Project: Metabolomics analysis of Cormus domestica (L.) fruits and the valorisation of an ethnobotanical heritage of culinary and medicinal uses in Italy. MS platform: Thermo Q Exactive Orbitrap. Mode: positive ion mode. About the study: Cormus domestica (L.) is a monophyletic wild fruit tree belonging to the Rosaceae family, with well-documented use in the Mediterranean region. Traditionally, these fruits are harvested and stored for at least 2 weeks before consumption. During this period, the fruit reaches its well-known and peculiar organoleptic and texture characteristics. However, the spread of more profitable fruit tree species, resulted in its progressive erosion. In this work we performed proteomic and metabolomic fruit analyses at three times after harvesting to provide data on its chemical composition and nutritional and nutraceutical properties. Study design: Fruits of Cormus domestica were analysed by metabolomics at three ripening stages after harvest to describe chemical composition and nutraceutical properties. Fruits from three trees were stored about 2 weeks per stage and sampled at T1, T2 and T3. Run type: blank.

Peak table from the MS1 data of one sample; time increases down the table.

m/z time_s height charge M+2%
159.0154 686 4.0e5 - -
161.9856 686 3.1e5 - -
315.1775 686 2.9e5 - -
107.0370 687 3.6e5 - -
135.9997 687 3.6e5 - -
367.2451 687 3.2e5 - -
140.9955 687 3.1e5 - -
289.1771 687 2.8e5 - -
204.1414 687 3.7e5 - -
210.9054 687 3.0e5 - -
127.0751 687 2.7e5 - -
84.0806 688 3.7e5 - -
193.1308 688 3.1e5 - -
185.0310 688 3.2e5 - -
575.4115 688 3.1e5 - -
523.5998 688 3.9e5 - -
839.6358 689 4.8e5 - -
116.9900 689 4.5e5 - -
136.0355 689 3.1e5 - -
430.3886 689 2.9e5 - -
133.0396 689 2.8e5 - -
465.3334 689 2.2e6 1 -
486.4509 689 1.1e6 - -
517.3468 689 9.5e5 - -
488.4304 689 9.2e5 - -
511.3300 689 7.3e5 - -
421.3284 689 4.9e5 - -
221.9376 689 4.2e5 - -
764.8329 689 3.5e5 - -
131.0013 689 3.1e5 - -
193.0081 689 2.9e5 - -
178.9745 689 3.8e5 - -
199.1689 689 3.7e5 - -
267.1199 689 3.6e5 - -
281.1356 689 2.8e5 - -
374.3388 690 2.1e6 1 -
411.4305 690 5.5e5 - -
156.9539 690 3.1e5 - -
125.1071 690 2.8e5 - -
255.1489 690 3.6e5 - -
165.0881 690 3.5e5 - -
137.0575 690 3.0e5 - -
110.0599 690 2.9e5 - -
536.1646 690 1.4e6 1 36
541.1200 690 7.9e5 - -
152.0082 690 3.8e5 - -
144.1380 690 3.8e5 - -
178.9103 690 2.8e5 - -
162.9914 690 1.1e6 - -
269.1355 690 4.9e5 - -
262.9158 690 3.6e5 - -
284.9097 691 3.1e5 - -
74.0972 691 3.1e5 - -
143.0699 691 3.1e5 - -
257.2665 691 3.1e5 - -
139.0632 691 3.2e5 - -
243.2871 691 2.8e5 - -
581.4380 692 5.1e5 - -
313.2733 692 4.1e5 - -
227.1750 692 3.9e5 - -
321.2396 692 3.8e5 - -
195.1223 692 3.7e5 - -
127.0751 692 3.6e5 - -
98.9605 692 3.6e5 - -
307.2240 692 3.3e5 - -
172.0940 692 3.0e5 - -
271.1511 692 2.9e5 - -
333.0483 692 2.8e5 - -
425.3618 692 7.1e5 - -
155.1066 692 3.6e5 - -
116.0705 692 3.5e5 - -
317.1143 692 3.6e5 - -
116.9900 693 4.4e5 - -
149.9717 693 3.1e5 - -
94.0650 693 2.9e5 - -
139.1115 693 2.9e5 - -
472.4354 693 1.6e6 1 -
465.3334 693 1.2e6 - -
486.4512 693 7.2e5 - -
293.2085 693 3.6e5 - -
98.9611 693 3.4e5 - -
168.9190 693 3.3e5 - -
517.3475 694 6.0e5 - -
362.3386 694 5.9e5 - -
420.8845 694 3.8e5 - -
445.4079 694 3.5e5 - -
249.1092 694 3.3e5 - -
839.6366 694 3.0e5 - -
372.8813 694 2.9e5 - -
162.9914 694 1.1e6 - -
521.3805 694 8.8e5 - -
129.9593 694 3.6e5 - -
201.1481 694 3.5e5 - -
838.8369 694 3.3e5 - -
84.0806 694 3.1e5 - -
116.9901 695 4.3e5 - -
74.0680 695 3.3e5 - -
133.0395 695 3.1e5 - -
139.0363 695 4.5e5 - -
113.0707 695 3.7e5 - -
185.0310 695 2.9e5 - -
441.3331 695 2.0e6 1 -
178.9103 695 3.4e5 - -
116.9822 696 5.2e5 - -
86.0598 696 4.2e5 - -
240.9024 696 3.6e5 - -
123.0915 696 3.4e5 - -
210.9363 696 3.1e5 - -
227.0885 696 3.0e5 - -
149.9717 696 3.0e5 - -
100.0755 696 3.5e5 - -
478.3883 696 3.5e5 - -
153.0700 696 2.9e5 - -
107.0701 696 2.9e5 - -
368.3882 696 1.9e6 1 -
390.3701 696 1.3e6 - -
210.9055 696 2.8e5 - -
437.3451 697 3.5e5 - -
374.8583 697 3.4e5 - -
162.9914 697 1.1e6 - -
437.3595 697 6.2e5 - -
104.0704 697 4.0e5 - -
161.9856 697 3.4e5 - -
98.9600 697 3.2e5 - -
262.9157 698 3.2e5 - -
227.9693 698 2.9e5 - -
289.1772 698 3.2e5 - -
162.9914 698 1.1e6 - -
88.9527 698 3.7e5 - -
554.8543 698 3.6e5 - -
157.0017 698 3.2e5 - -
349.2345 698 3.0e5 - -
619.5263 699 8.6e5 1 -
394.4038 699 7.3e5 - -
116.9898 699 5.1e5 - -
201.0729 699 4.3e5 - -
158.0962 699 3.4e5 - -
416.3860 699 5.2e5 - -
183.0992 699 4.3e5 - -
138.0548 699 3.8e5 - -
90.9779 699 4.1e5 - -
159.0127 699 3.9e5 - -
269.1721 699 3.2e5 - -
133.0395 699 3.2e5 - -
214.9170 699 3.1e5 - -
240.9024 699 3.0e5 - -
162.9584 699 3.0e5 - -
179.1036 700 3.0e5 - -
558.5294 700 4.7e5 - -
297.1669 700 3.5e5 - -
363.9293 700 3.0e5 - -
167.1070 700 2.8e5 - -
745.6293 700 1.1e6 1 -
193.0829 700 5.2e5 - -
198.1274 700 4.8e5 - -
171.0736 700 3.9e5 - -
110.0598 700 3.2e5 - -
257.1355 700 3.1e5 - -
497.3959 700 3.1e5 - -
440.8685 700 3.0e5 - -
193.9954 700 3.0e5 - -
87.0830 701 4.1e5 - -
298.1996 701 4.1e5 - -
98.9609 701 3.7e5 - -
135.9996 701 3.7e5 - -
133.0395 701 3.5e5 - -
262.9922 701 3.5e5 - -
131.0013 701 3.4e5 - -
178.9103 701 3.1e5 - -
381.2607 701 3.0e5 - -
853.7236 701 2.9e5 - -
149.0229 701 1.4e6 - -
201.1482 701 3.7e5 - -
125.1071 701 3.0e5 - -
230.9658 701 2.8e5 - -
501.3754 701 3.2e5 - -
269.2472 702 3.5e5 - -
155.0315 702 3.5e5 - -
420.8843 702 3.5e5 - -
295.1513 702 3.4e5 - -
113.0707 702 3.3e5 - -
165.9877 702 3.3e5 - -
557.5260 702 9.8e5 - -
409.3281 702 7.8e5 - -
207.0987 702 4.3e5 - -
838.8374 702 3.1e5 - -
210.9054 702 2.8e5 - -
289.1771 702 3.2e5 - -
241.1042 702 2.8e5 - -
469.3281 703 1.7e6 1 -
217.0468 703 3.9e5 - -
206.9871 703 3.0e5 - -
297.1671 703 2.9e5 - -
185.0779 703 4.2e5 - -
351.2499 703 3.7e5 - -
311.1824 703 3.1e5 - -
137.0572 703 3.5e5 - -
116.0705 703 3.1e5 - -
523.5999 703 2.9e5 - -
615.1388 703 1.6e6 1 41
162.9914 703 1.1e6 - -
165.0881 703 4.7e5 - -
135.9996 703 3.7e5 - -
393.2094 703 3.2e5 - -
379.2448 703 2.9e5 - -
157.0018 703 2.8e5 - -
638.2148 704 8.6e5 1 -
408.9185 704 5.2e5 - -
654.2095 704 5.1e5 - -
150.0082 704 4.2e5 - -
225.1455 704 4.0e5 - -
90.0912 704 3.8e5 - -
289.9251 704 3.8e5 - -
314.9309 704 3.7e5 - -
413.3013 704 2.8e5 - -
142.0836 704 2.8e5 - -
645.5419 704 3.5e5 - -
193.9955 704 3.0e5 - -
249.1094 704 3.0e5 - -
98.9601 704 3.6e5 - -
221.9375 704 3.5e5 - -
477.3911 705 4.4e5 - -
168.9190 705 3.3e5 - -
476.9063 705 3.0e5 - -
116.9898 705 4.8e5 - -
369.2970 705 3.6e5 - -
173.0359 705 3.2e5 - -
832.8195 705 3.2e5 - -
135.9924 705 3.5e5 - -
313.2732 705 3.3e5 - -
388.3417 706 3.5e5 - -
149.9717 706 3.3e5 - -
133.9724 706 3.3e5 - -
120.9589 706 2.8e5 - -
631.5738 706 1.3e6 1 -
584.5449 706 9.4e5 - -
659.5209 706 7.8e5 - -
167.0674 706 4.7e5 - -
449.3952 706 4.4e5 - -
211.1298 706 4.2e5 - -
147.0500 706 3.8e5 - -
113.0707 706 3.7e5 - -
191.0312 706 5.4e5 - -
138.9892 707 3.9e5 - -
283.1512 707 3.6e5 - -
295.1513 707 3.2e5 - -
583.5416 707 2.2e6 - -
162.9914 707 1.2e6 - -
553.4584 707 5.5e5 - -
317.1143 707 3.1e5 - -
187.1326 707 3.0e5 - -
708.5850 707 7.9e5 - -
619.5262 707 6.3e5 1 -
691.5469 707 5.6e5 - -
155.1539 707 4.9e5 - -
622.8404 707 4.4e5 - -
98.9606 707 4.0e5 - -
84.0806 707 3.2e5 - -
149.0064 708 1.1e6 - -
352.8969 708 4.2e5 - -
827.7084 708 4.2e5 - -
440.8685 708 3.2e5 - -
684.6027 708 3.5e5 - -
100.0755 708 3.4e5 - -
599.5155 708 2.9e5 - -
149.0228 708 1.3e6 - -
267.1199 708 3.9e5 - -
158.0961 708 3.6e5 - -
210.9054 708 3.5e5 - -
125.1071 708 3.1e5 - -
157.0017 708 3.0e5 - -
253.1043 709 4.2e5 - -
313.2732 709 3.9e5 - -
129.9593 709 3.5e5 - -
90.0912 709 3.4e5 - -
523.5998 709 3.1e5 - -
293.2085 709 3.0e5 - -
128.0680 709 3.0e5 - -
162.9913 709 1.3e6 - -
131.0013 709 4.0e5 - -
228.9554 709 4.0e5 - -
173.0361 709 3.0e5 - -
452.8578 709 2.8e5 - -
129.0656 709 3.2e5 - -
162.9497 709 3.0e5 - -
311.1824 709 3.0e5 - -
225.1455 710 3.9e5 - -
853.7244 710 3.2e5 - -
381.2970 710 3.8e5 - -
86.0598 710 3.1e5 - -
657.5050 710 1.0e6 1 -
204.1415 710 3.9e5 - -
98.9603 710 3.5e5 - -
207.0014 710 3.5e5 - -
194.9796 710 3.4e5 - -
149.9716 710 3.0e5 - -
196.0136 711 4.6e5 - -
165.9877 711 3.6e5 - -
321.2396 711 3.4e5 - -
152.0082 711 3.2e5 - -
187.0575 711 3.1e5 - -
88.9527 711 3.0e5 - -
120.9590 711 3.0e5 - -
199.1689 711 2.9e5 - -
227.1749 711 3.5e5 - -
162.9913 712 1.2e6 - -
113.1071 712 4.1e5 - -
193.1308 712 3.7e5 - -
185.0311 712 3.5e5 - -
178.9744 712 3.5e5 - -
241.1042 712 3.0e5 - -
255.1198 712 4.2e5 - -
138.0548 712 3.8e5 - -
123.0915 712 3.6e5 - -
104.1068 712 3.6e5 - -
153.0700 712 2.9e5 - -
193.9955 712 3.5e5 - -
797.6612 712 3.1e5 - -
209.0003 712 3.0e5 - -
575.4117 712 2.9e5 - -
722.5587 713 7.7e5 - -
111.0204 713 4.4e5 - -
265.1792 713 4.3e5 - -
478.3886 713 4.0e5 - -
133.0395 713 3.7e5 - -
74.0680 713 3.6e5 - -
155.1066 713 3.5e5 - -
173.0357 713 3.4e5 - -
381.2607 713 3.2e5 - -
144.1380 713 4.2e5 - -
205.0861 713 4.1e5 - -
853.7234 713 3.3e5 - -
155.0676 713 3.1e5 - -
110.0598 713 3.1e5 - -
307.2240 713 2.9e5 - -
162.9913 713 1.1e6 - -
388.3418 713 4.4e5 - -
262.9922 713 3.1e5 - -
149.0229 714 1.5e6 - -
187.1326 714 4.6e5 - -
165.9876 714 3.7e5 - -
197.1281 714 3.4e5 - -
351.2498 714 3.1e5 - -
249.1093 714 2.8e5 - -
167.0675 714 5.0e5 - -
207.0014 714 4.2e5 - -
202.1798 714 3.8e5 - -
88.9527 714 3.5e5 - -
262.9157 714 3.4e5 - -
293.2084 714 3.2e5 - -
311.1825 714 3.1e5 - -
243.2871 714 3.1e5 - -
881.7552 715 3.7e5 - -
185.0779 715 3.7e5 - -
476.9060 715 3.5e5 - -
162.9913 715 1.2e6 - -
317.1144 715 3.6e5 - -
838.8369 715 3.9e5 - -
142.1589 715 3.2e5 - -
74.0972 715 3.0e5 - -
120.9590 715 2.8e5 - -
684.2020 715 2.0e6 - -
685.2025 715 1.6e6 1 -
689.1576 715 9.9e5 1 63
712.2332 715 6.9e5 - -
251.1249 715 5.2e5 - -
907.7703 715 4.2e5 - -
194.1144 715 3.7e5 - -
90.0912 715 3.5e5 - -
334.9143 715 3.0e5 - -
186.1178 716 4.6e5 - -
129.0656 716 4.1e5 - -
240.9023 716 3.8e5 - -
217.0468 716 3.2e5 - -
384.8708 716 2.9e5 - -
728.6576 716 1.5e6 1 -
396.4194 716 8.2e5 - -
743.6769 716 6.1e5 - -
418.4012 716 5.8e5 - -
478.3886 716 3.6e5 - -
137.0574 716 3.2e5 - -
241.0676 716 2.9e5 - -
721.5554 716 1.5e6 - -
745.6573 716 4.1e5 - -
241.1405 717 1.3e6 - -
195.0873 717 4.1e5 - -
241.1042 717 2.9e5 - -
283.1513 717 3.4e5 - -
172.9875 717 9.3e5 - -
744.6511 717 8.8e5 - -
156.9538 717 3.7e5 - -
262.9922 717 3.5e5 - -
742.6732 718 1.1e6 - -
259.0936 718 5.4e5 - -
78.3956 718 5.0e5 - -
78.3970 718 4.8e5 - -
360.3619 718 4.6e5 - -
298.1997 718 4.4e5 - -
361.2343 718 4.3e5 - -
797.6619 718 4.1e5 - -
